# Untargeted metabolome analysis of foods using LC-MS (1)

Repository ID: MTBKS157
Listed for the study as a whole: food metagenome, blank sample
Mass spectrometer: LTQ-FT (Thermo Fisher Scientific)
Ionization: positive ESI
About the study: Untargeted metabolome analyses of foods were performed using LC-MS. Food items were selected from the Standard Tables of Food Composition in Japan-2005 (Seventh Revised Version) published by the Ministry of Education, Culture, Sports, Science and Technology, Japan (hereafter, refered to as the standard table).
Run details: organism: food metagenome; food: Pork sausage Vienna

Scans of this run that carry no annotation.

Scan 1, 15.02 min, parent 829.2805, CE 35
peak	m/z	intensity
1	324.922	28
2	543.025	28
3	568.625	46
4	625.238	14
5	648.992	100
6	669.826	23
7	682.178	19
8	799.661	19
9	811.000	28
10	820.716	32

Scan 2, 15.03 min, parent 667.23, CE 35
peak	m/z	intensity
1	174.912	20
2	325.077	39
3	486.989	31
4	527.245	16
5	529.392	20
6	577.126	48
7	647.612	24
8	648.690	70
9	649.662	42
10	650.307	100

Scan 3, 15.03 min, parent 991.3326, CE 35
peak	m/z	intensity
1	851.327	100
2	973.428	24

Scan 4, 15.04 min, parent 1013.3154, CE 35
peak	m/z	intensity
1	509.275	26
2	527.382	17
3	629.245	7
4	671.449	35
5	689.399	66
6	791.303	15
7	833.315	50
8	851.457	87
9	893.374	16
10	953.374	100

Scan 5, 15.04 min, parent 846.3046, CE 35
peak	m/z	intensity
1	489.892	36
2	503.999	76
3	579.172	69
4	591.044	59
5	670.163	35
6	689.465	61
7	690.233	46
8	726.015	65
9	747.806	53
10	810.851	100

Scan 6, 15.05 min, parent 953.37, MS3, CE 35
peak	m/z	intensity
1	347.311	7
2	509.510	12
3	569.264	15
4	629.313	14
5	671.380	16
6	731.388	10
7	773.587	7
8	791.439	48
9	833.607	11
10	893.505	100

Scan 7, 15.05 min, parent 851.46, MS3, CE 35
peak	m/z	intensity
1	347.225	10
2	364.967	5
3	509.243	37
4	527.333	51
5	629.307	3
6	671.371	64
7	689.376	100
8	731.490	8
9	761.610	3
10	791.400	97

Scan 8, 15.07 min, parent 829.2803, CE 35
peak	m/z	intensity
1	248.672	34
2	254.568	100
3	325.256	13
4	588.538	95
5	705.040	11

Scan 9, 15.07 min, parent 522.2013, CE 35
peak	m/z	intensity
1	324.963	45
2	360.142	9
3	375.174	2
4	393.115	2
5	432.972	6
6	478.298	3
7	486.394	29
8	487.063	100
9	503.830	10
10	504.857	32

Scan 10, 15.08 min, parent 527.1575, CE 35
peak	m/z	intensity
1	203.092	3
2	305.189	4
3	347.116	50
4	348.222	19
5	365.153	100
6	366.193	33
7	467.196	32
8	468.226	13
9	509.271	11
10	510.344	8

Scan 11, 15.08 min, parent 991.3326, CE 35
peak	m/z	intensity
1	648.979	10
2	708.426	16
3	857.927	30
4	867.493	15
5	954.766	30
6	973.953	100

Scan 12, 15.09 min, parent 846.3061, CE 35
peak	m/z	intensity
1	416.121	50
2	649.244	14
3	675.005	100
4	690.367	87
5	699.026	71
6	711.522	21
7	721.204	63
8	738.155	66
9	785.935	85
10	828.025	60

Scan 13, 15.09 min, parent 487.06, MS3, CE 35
peak	m/z	intensity
1	324.889	100

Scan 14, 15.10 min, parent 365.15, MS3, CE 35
peak	m/z	intensity
1	185.009	4
2	203.058	100
3	245.073	36
4	246.404	9
5	305.024	71
6	305.945	15
7	329.336	4
8	334.791	10
9	347.129	59
10	348.092	5

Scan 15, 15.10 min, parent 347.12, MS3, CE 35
peak	m/z	intensity
1	132.470	4
2	185.061	100
3	330.276	17

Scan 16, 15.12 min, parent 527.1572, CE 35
peak	m/z	intensity
1	305.143	5
2	347.189	55
3	348.184	2
4	365.221	100
5	366.171	11
6	407.279	3
7	467.216	34
8	468.255	10
9	509.250	17
10	510.301	3

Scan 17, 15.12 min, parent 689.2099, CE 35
peak	m/z	intensity
1	347.197	21
2	365.268	34
3	467.312	6
4	509.216	45
5	527.250	100
6	528.395	7
7	569.214	3
8	629.375	40
9	630.338	4
10	671.397	7

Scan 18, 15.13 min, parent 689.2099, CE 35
peak	m/z	intensity
1	347.212	23
2	365.183	37
3	467.283	7
4	509.281	60
5	510.278	13
6	527.236	100
7	528.259	30
8	629.320	43
9	630.290	14
10	671.411	9

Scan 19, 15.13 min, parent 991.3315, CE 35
peak	m/z	intensity
1	836.340	22
2	867.486	12
3	932.086	28
4	973.741	100
5	974.509	29
6	975.369	24

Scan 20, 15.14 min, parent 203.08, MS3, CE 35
peak	m/z	intensity
1	113.044	100

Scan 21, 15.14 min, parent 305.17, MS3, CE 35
peak	m/z	intensity
1	142.964	98
2	203.105	23
3	244.918	100
4	287.135	85
5	300.784	58

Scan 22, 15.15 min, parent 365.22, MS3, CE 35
peak	m/z	intensity
1	203.088	42
2	244.987	10
3	305.040	100
4	317.230	3
5	335.083	5
6	347.139	34

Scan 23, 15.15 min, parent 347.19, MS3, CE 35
peak	m/z	intensity
1	185.151	100
2	317.011	28

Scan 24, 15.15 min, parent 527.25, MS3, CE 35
peak	m/z	intensity
1	305.176	3
2	347.215	59
3	348.252	5
4	365.161	100
5	366.363	8
6	407.180	6
7	437.225	3
8	467.299	58
9	468.378	5
10	509.314	17

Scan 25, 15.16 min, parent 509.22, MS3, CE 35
peak	m/z	intensity
1	347.145	100
2	348.213	5
3	365.194	4

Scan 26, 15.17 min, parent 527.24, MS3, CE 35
peak	m/z	intensity
1	305.210	5
2	329.348	3
3	347.186	47
4	348.243	6
5	365.177	100
6	366.223	24
7	467.195	58
8	468.251	15
9	509.288	11
10	510.378	4

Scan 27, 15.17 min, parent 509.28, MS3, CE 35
peak	m/z	intensity
1	347.090	100
2	348.206	17

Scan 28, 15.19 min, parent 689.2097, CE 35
peak	m/z	intensity
1	347.061	39
2	348.041	3
3	365.187	38
4	467.294	6
5	509.319	65
6	527.264	100
7	528.366	10
8	629.351	45
9	630.423	6
10	671.300	11

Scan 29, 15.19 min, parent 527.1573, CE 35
peak	m/z	intensity
1	305.153	6
2	347.128	51
3	348.081	3
4	365.164	100
5	467.299	24
6	509.155	11

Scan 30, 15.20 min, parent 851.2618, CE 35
peak	m/z	intensity
1	509.288	17
2	527.242	39
3	528.347	10
4	629.411	8
5	671.332	26
6	672.417	9
7	689.330	100
8	690.300	42
9	791.371	35
10	792.432	16

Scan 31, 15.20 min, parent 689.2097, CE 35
peak	m/z	intensity
1	347.252	25
2	365.180	41
3	366.281	12
4	467.405	5
5	509.256	64
6	510.281	29
7	527.266	100
8	528.305	38
9	629.393	40
10	630.401	16

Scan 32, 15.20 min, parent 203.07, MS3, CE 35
peak	m/z	intensity
1	59.759	100
2	112.862	39
3	142.955	42

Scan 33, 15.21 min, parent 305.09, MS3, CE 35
peak	m/z	intensity
1	143.092	6
2	185.044	12
3	245.126	100
4	259.279	10
5	287.096	16

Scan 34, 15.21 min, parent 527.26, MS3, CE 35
peak	m/z	intensity
1	203.024	5
2	347.164	64
3	348.231	7
4	365.259	100
5	366.049	4
6	437.278	3
7	467.233	63
8	468.273	2
9	509.315	16

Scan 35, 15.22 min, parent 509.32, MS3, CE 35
peak	m/z	intensity
1	347.100	100

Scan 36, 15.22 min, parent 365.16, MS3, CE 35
peak	m/z	intensity
1	143.095	6
2	203.088	84
3	245.042	13
4	275.110	2
5	305.145	100
6	335.291	15
7	347.156	81

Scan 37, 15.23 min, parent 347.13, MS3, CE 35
peak	m/z	intensity
1	167.065	4
2	185.027	100
3	202.962	8
4	288.921	2
5	316.988	8
6	329.262	6

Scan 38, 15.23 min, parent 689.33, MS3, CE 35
peak	m/z	intensity
1	347.411	3
2	365.109	10
3	509.306	48
4	509.910	3
5	510.540	3
6	527.255	100
7	528.240	20
8	629.447	28
9	630.427	20
10	672.506	8

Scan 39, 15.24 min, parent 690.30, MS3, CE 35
peak	m/z	intensity
1	365.258	17
2	366.278	12
3	509.217	12
4	510.265	29
5	527.268	37
6	528.349	100
7	529.363	15
8	629.051	15
9	630.195	45
10	672.336	18

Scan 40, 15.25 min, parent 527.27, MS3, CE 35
peak	m/z	intensity
1	279.264	4
2	305.159	13
3	347.157	60
4	348.161	18
5	365.184	100
6	366.284	17
7	437.086	5
8	467.278	77
9	468.312	39
10	510.218	18

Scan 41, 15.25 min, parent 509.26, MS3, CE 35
peak	m/z	intensity
1	347.152	100
2	348.218	15

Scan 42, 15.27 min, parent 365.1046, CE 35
peak	m/z	intensity
1	185.002	36
2	202.990	100
3	305.213	53
4	347.170	63

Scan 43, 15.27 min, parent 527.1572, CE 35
peak	m/z	intensity
1	305.184	5
2	347.126	60
3	365.177	100
4	366.265	3
5	407.287	4
6	467.320	35
7	468.369	3
8	509.325	16

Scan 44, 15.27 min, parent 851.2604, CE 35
peak	m/z	intensity
1	347.141	9
2	509.284	20
3	527.267	39
4	629.350	11
5	671.271	26
6	689.327	100
7	690.317	12
8	791.320	40
9	792.402	11
10	833.404	5

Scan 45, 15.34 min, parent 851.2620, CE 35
peak	m/z	intensity
1	347.226	5
2	509.357	20
3	527.347	35
4	629.341	7
5	671.410	22
6	689.332	100
7	690.387	8
8	791.360	50
9	792.400	6
10	833.430	7

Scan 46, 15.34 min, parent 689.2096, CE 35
peak	m/z	intensity
1	347.165	34
2	365.248	36
3	366.106	6
4	509.259	58
5	510.173	24
6	527.248	100
7	528.265	48
8	529.496	7
9	629.418	36
10	630.389	18

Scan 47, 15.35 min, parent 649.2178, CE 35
peak	m/z	intensity
1	307.008	47
2	325.207	33
3	376.068	8
4	486.862	36
5	529.301	100
6	531.569	4
7	549.884	17
8	612.833	5
9	631.286	47

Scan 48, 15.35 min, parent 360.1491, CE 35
peak	m/z	intensity
1	162.914	3
2	198.964	4
3	324.404	15
4	325.075	100
5	342.189	14
6	342.941	9

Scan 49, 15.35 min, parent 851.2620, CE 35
peak	m/z	intensity
1	509.314	20
2	527.265	41
3	528.395	18
4	629.352	13
5	671.372	23
6	672.396	14
7	689.316	100
8	690.324	49
9	791.334	38
10	792.302	21

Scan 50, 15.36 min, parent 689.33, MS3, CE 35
peak	m/z	intensity
1	347.191	7
2	365.213	15
3	467.338	7
4	509.336	31
5	527.303	100
6	528.362	6
7	569.331	8
8	629.305	59
9	630.357	5
10	671.339	11

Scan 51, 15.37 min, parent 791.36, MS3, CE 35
peak	m/z	intensity
1	253.712	2
2	467.304	9
3	509.160	9
4	611.219	5
5	629.276	33
6	671.308	7
7	731.413	100
8	732.311	2
9	773.435	4

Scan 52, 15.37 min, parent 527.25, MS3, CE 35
peak	m/z	intensity
1	305.137	4
2	347.219	66
3	348.149	7
4	365.217	100
5	366.228	12
6	407.253	3
7	467.278	54
8	468.411	13
9	509.228	10
10	510.190	2

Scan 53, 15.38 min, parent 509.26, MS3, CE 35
peak	m/z	intensity
1	266.043	3
2	347.209	100
3	348.118	25

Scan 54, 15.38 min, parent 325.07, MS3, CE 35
peak	m/z	intensity
1	126.867	20
2	144.934	38
3	162.900	100
4	252.929	6
5	258.976	4
6	270.858	49
7	288.883	48
8	306.996	42
9	322.616	10

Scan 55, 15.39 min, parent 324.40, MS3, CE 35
peak	m/z	intensity
1	161.612	100

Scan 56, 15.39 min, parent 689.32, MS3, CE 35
peak	m/z	intensity
1	347.111	14
2	365.234	12
3	468.293	6
4	509.250	34
5	527.318	100
6	528.263	15
7	629.308	50
8	630.371	13
9	671.389	10
10	672.240	6

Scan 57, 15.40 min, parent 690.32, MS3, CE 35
peak	m/z	intensity
1	322.290	12
2	348.349	8
3	365.022	9
4	366.205	34
5	510.156	53
6	527.412	59
7	528.315	100
8	529.295	5
9	530.532	9
10	630.296	70

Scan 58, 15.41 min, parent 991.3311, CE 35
peak	m/z	intensity
1	262.722	8
2	284.860	29
3	305.803	49
4	895.206	7
5	925.493	11
6	930.917	100

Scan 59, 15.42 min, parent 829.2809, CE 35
peak	m/z	intensity
1	666.613	83
2	689.705	35
3	710.893	100
4	799.644	25

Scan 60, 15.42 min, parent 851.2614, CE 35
peak	m/z	intensity
1	347.096	7
2	509.308	22
3	527.194	31
4	629.273	14
5	671.331	25
6	689.327	100
7	690.384	13
8	731.363	5
9	791.437	50
10	833.439	9

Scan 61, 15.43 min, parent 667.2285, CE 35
peak	m/z	intensity
1	285.889	18
2	325.085	35
3	385.314	21
4	486.581	81
5	487.259	36
6	504.993	21
7	532.989	22
8	576.960	32
9	649.036	100
10	650.233	50

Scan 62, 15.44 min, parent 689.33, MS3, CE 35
peak	m/z	intensity
1	347.111	10
2	365.282	13
3	467.473	6
4	509.358	50
5	527.293	100
6	528.325	4
7	569.290	3
8	629.291	53
9	630.238	4
10	671.271	11

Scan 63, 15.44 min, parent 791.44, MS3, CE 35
peak	m/z	intensity
1	347.264	2
2	467.328	9
3	509.263	27
4	569.320	13
5	629.270	60
6	630.365	6
7	671.314	27
8	689.509	3
9	731.261	100
10	732.346	15

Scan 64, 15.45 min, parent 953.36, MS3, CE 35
peak	m/z	intensity
1	347.349	3
2	467.317	7
3	509.475	14
4	569.096	3
5	629.356	15
6	671.395	16
7	731.195	4
8	791.288	9
9	833.397	20
10	893.327	100

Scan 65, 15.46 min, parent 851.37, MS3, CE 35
peak	m/z	intensity
1	347.159	3
2	509.316	45
3	527.305	40
4	629.427	9
5	671.354	74
6	672.041	5
7	689.451	100
8	731.447	11
9	791.487	97
10	833.509	5

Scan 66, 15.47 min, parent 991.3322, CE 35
peak	m/z	intensity
1	527.191	86
2	667.375	62
3	892.260	28
4	954.316	100

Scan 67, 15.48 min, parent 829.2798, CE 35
peak	m/z	intensity
1	324.823	65
2	381.435	16
3	486.827	64
4	597.756	16
5	649.162	27
6	667.020	39
7	690.273	13
8	695.190	25
9	791.072	32
10	810.803	100

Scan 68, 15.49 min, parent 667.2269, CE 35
peak	m/z	intensity
1	320.141	48
2	324.794	21
3	487.283	16
4	533.170	13
5	620.762	17
6	648.690	99
7	650.145	100

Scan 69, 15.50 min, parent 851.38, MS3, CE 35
peak	m/z	intensity
1	347.027	5
2	509.214	23
3	527.304	28
4	581.744	3
5	629.293	3
6	671.245	38
7	686.228	7
8	689.378	100
9	730.949	3
10	791.365	88

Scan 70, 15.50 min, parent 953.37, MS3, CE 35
peak	m/z	intensity
1	509.287	9
2	569.294	2
3	629.387	10
4	671.415	19
5	731.177	7
6	791.504	17
7	833.411	30
8	893.432	100
9	922.892	3
10	935.003	2

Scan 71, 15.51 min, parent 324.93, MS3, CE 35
peak	m/z	intensity
1	88.810	16
2	144.856	33
3	157.047	12
4	162.141	27
5	162.901	98
6	246.984	21
7	252.707	19
8	271.108	100
9	286.186	12
10	287.605	21

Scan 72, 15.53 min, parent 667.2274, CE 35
peak	m/z	intensity
1	325.246	57
2	375.032	15
3	486.865	88
4	504.803	44
5	520.312	14
6	569.143	17
7	608.059	17
8	648.965	86
9	650.106	100
10	651.550	75

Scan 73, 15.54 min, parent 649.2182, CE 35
peak	m/z	intensity
1	307.249	13
2	325.222	48
3	467.749	7
4	486.652	11
5	505.036	5
6	526.977	17
7	529.312	100
8	551.269	5
9	559.440	14
10	631.198	8

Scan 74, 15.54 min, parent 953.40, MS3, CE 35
peak	m/z	intensity
1	467.611	13
2	508.787	5
3	509.434	31
4	629.172	24
5	671.292	13
6	731.061	17
7	791.306	58
8	833.459	20
9	893.541	100
10	894.648	8

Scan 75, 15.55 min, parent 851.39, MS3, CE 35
peak	m/z	intensity
1	347.134	9
2	365.271	5
3	467.423	5
4	509.241	21
5	527.261	44
6	671.275	58
7	689.356	100
8	731.278	4
9	791.328	79
10	833.380	3

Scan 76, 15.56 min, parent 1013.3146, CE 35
peak	m/z	intensity
1	509.189	14
2	510.350	17
3	672.365	19
4	689.348	35
5	690.384	46
6	834.384	37
7	851.317	25
8	852.440	100
9	953.425	22
10	954.488	87

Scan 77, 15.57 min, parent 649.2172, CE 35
peak	m/z	intensity
1	307.195	27
2	324.662	12
3	365.234	10
4	444.544	11
5	471.260	12
6	486.919	17
7	527.041	12
8	529.275	100
9	551.388	26
10	559.249	22

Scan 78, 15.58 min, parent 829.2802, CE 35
peak	m/z	intensity
1	644.241	15
2	661.663	100
3	689.434	10
4	732.316	61
5	811.380	36

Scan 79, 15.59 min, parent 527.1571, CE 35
peak	m/z	intensity
1	305.208	6
2	347.110	54
3	348.167	12
4	365.170	100
5	366.241	22
6	407.287	2
7	467.300	36
8	468.283	8
9	509.306	17
10	510.243	5

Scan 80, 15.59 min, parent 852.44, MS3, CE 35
peak	m/z	intensity
1	467.184	5
2	509.338	8
3	510.454	19
4	527.429	17
5	528.386	27
6	630.365	13
7	672.257	57
8	690.252	100
9	791.350	9
10	792.333	83

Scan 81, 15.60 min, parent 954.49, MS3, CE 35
peak	m/z	intensity
1	413.612	7
2	510.572	6
3	629.254	20
4	671.128	13
5	791.254	23
6	792.400	10
7	833.312	7
8	834.806	7
9	893.103	6
10	894.505	100

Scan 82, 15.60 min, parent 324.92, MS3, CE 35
peak	m/z	intensity
1	108.850	4
2	126.958	18
3	144.848	37
4	162.847	100
5	185.918	7
6	205.033	6
7	247.286	3
8	252.517	5
9	271.135	95
10	288.854	43

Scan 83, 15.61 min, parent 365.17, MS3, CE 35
peak	m/z	intensity
1	102.198	5
2	185.208	2
3	203.066	95
4	245.111	17
5	305.154	100
6	306.357	5
7	317.297	2
8	335.244	8
9	347.113	21
10	348.274	8

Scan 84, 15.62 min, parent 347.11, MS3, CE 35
peak	m/z	intensity
1	185.018	100
2	202.869	13
3	328.919	7

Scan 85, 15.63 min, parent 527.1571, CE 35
peak	m/z	intensity
1	202.940	3
2	305.136	2
3	347.201	64
4	348.189	2
5	365.186	100
6	366.209	5
7	407.241	3
8	467.230	35
9	468.236	4
10	509.310	14

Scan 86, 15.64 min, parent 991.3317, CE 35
peak	m/z	intensity
1	649.871	91
2	742.719	100

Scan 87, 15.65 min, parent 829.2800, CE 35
peak	m/z	intensity
1	630.139	100
2	732.415	46
3	763.468	23

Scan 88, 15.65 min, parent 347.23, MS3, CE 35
peak	m/z	intensity
1	185.186	44
2	203.000	100
3	301.300	12
4	302.031	8

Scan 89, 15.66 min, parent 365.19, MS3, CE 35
peak	m/z	intensity
1	143.079	4
2	185.112	20
3	203.040	100
4	204.117	4
5	245.065	5
6	275.101	5
7	305.196	59
8	347.143	25

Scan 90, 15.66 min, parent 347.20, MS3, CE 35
peak	m/z	intensity
1	179.426	4
2	185.040	100
3	202.955	8
4	286.798	5
5	329.208	13

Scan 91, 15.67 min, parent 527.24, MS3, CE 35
peak	m/z	intensity
1	185.202	2
2	347.172	43
3	365.157	100
4	365.856	4
5	407.228	9
6	450.207	2
7	467.316	28
8	468.306	2
9	510.243	3

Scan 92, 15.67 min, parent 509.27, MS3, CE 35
peak	m/z	intensity
1	347.185	100
2	348.246	3

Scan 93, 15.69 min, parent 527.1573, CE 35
peak	m/z	intensity
1	305.126	5
2	347.156	62
3	348.281	3
4	365.155	100
5	366.178	6
6	467.310	35
7	509.271	16

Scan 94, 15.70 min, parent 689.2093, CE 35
peak	m/z	intensity
1	347.093	29
2	365.246	35
3	467.327	8
4	509.261	67
5	510.273	4
6	527.228	100
7	528.165	8
8	629.318	61
9	630.234	5
10	671.312	11

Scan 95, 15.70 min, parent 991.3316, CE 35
peak	m/z	intensity
1	379.861	100
2	526.041	97
3	606.190	40
4	867.559	68

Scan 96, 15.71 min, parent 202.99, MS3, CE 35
peak	m/z	intensity
1	113.008	100
2	143.266	96

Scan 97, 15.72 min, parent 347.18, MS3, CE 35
peak	m/z	intensity
1	184.997	100
2	203.126	83
3	230.198	15
4	231.139	59
5	286.960	31
6	301.133	25
7	317.120	80

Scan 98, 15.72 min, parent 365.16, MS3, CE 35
peak	m/z	intensity
1	203.123	100
2	245.170	7
3	305.152	36
4	335.449	11

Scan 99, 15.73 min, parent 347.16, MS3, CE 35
peak	m/z	intensity
1	177.670	3
2	184.935	100
3	202.973	7
4	303.151	7
5	329.442	8

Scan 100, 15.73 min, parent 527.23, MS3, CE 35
peak	m/z	intensity
1	347.132	43
2	365.176	100
3	407.210	2
4	437.292	4
5	467.149	62
6	468.029	2
7	509.108	13

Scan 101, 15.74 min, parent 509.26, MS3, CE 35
peak	m/z	intensity
1	347.169	100
2	348.253	6
3	386.764	2

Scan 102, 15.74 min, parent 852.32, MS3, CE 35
peak	m/z	intensity
1	509.956	9
2	527.258	29
3	528.298	12
4	629.234	10
5	671.163	14
6	672.344	35
7	689.231	32
8	690.361	100
9	791.673	41
10	792.464	42

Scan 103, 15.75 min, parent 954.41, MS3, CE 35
peak	m/z	intensity
1	509.515	12
2	510.357	9
3	570.342	3
4	629.820	6
5	671.529	9
6	672.301	11
7	792.373	30
8	834.443	23
9	893.907	25
10	894.527	100

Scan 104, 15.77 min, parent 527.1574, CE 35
peak	m/z	intensity
1	305.188	4
2	347.089	51
3	348.116	3
4	365.240	100
5	366.392	2
6	467.296	30
7	509.241	14

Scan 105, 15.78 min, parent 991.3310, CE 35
peak	m/z	intensity
1	974.292	100

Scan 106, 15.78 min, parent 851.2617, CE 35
peak	m/z	intensity
1	347.221	4
2	365.190	5
3	509.304	21
4	527.321	28
5	629.412	5
6	671.305	18
7	689.328	100
8	690.407	9
9	791.387	29
10	792.376	4

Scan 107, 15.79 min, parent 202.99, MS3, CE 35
peak	m/z	intensity
1	143.004	28
2	159.022	100

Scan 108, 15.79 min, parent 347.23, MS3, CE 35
peak	m/z	intensity
1	203.180	6
2	286.886	26
3	317.115	100

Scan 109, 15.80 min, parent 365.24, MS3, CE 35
peak	m/z	intensity
1	203.047	66
2	245.142	26
3	305.147	100
4	347.155	30

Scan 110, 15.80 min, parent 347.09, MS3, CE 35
peak	m/z	intensity
1	185.176	100
2	336.850	7

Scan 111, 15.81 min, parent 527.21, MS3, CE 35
peak	m/z	intensity
1	184.991	5
2	347.222	71
3	365.180	100
4	366.273	5
5	407.067	10
6	467.213	69
7	468.189	2
8	509.336	20

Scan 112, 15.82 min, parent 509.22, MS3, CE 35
peak	m/z	intensity
1	185.117	5
2	347.207	100
3	365.227	3
4	448.069	3

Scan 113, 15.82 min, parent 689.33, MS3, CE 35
peak	m/z	intensity
1	347.259	15
2	365.211	20
3	365.894	2
4	509.251	41
5	510.312	3
6	527.207	100
7	528.491	3
8	569.364	9
9	629.358	39
10	671.083	10

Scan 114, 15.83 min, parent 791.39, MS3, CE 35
peak	m/z	intensity
1	347.176	3
2	467.262	11
3	509.037	10
4	510.156	3
5	569.032	5
6	629.401	44
7	630.466	4
8	671.442	32
9	731.320	100
10	732.401	19

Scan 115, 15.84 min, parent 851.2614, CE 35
peak	m/z	intensity
1	347.254	6
2	365.265	5
3	509.328	25
4	527.241	38
5	629.356	6
6	671.341	25
7	689.352	100
8	690.424	8
9	791.399	26
10	833.318	8

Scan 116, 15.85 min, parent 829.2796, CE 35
peak	m/z	intensity
1	326.094	93
2	343.878	46
3	443.280	14
4	487.564	100
5	488.181	62
6	527.526	49
7	689.726	31
8	732.067	51
9	810.265	34
10	813.538	83

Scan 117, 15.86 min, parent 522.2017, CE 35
peak	m/z	intensity
1	324.847	65
2	332.184	5
3	342.767	5
4	360.187	14
5	384.784	10
6	423.297	5
7	485.836	12
8	486.819	100
9	503.669	7
10	504.817	29

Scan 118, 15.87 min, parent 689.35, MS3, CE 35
peak	m/z	intensity
1	347.229	9
2	365.287	19
3	467.303	13
4	509.348	38
5	527.240	100
6	528.256	5
7	569.358	5
8	629.315	50
9	671.526	9
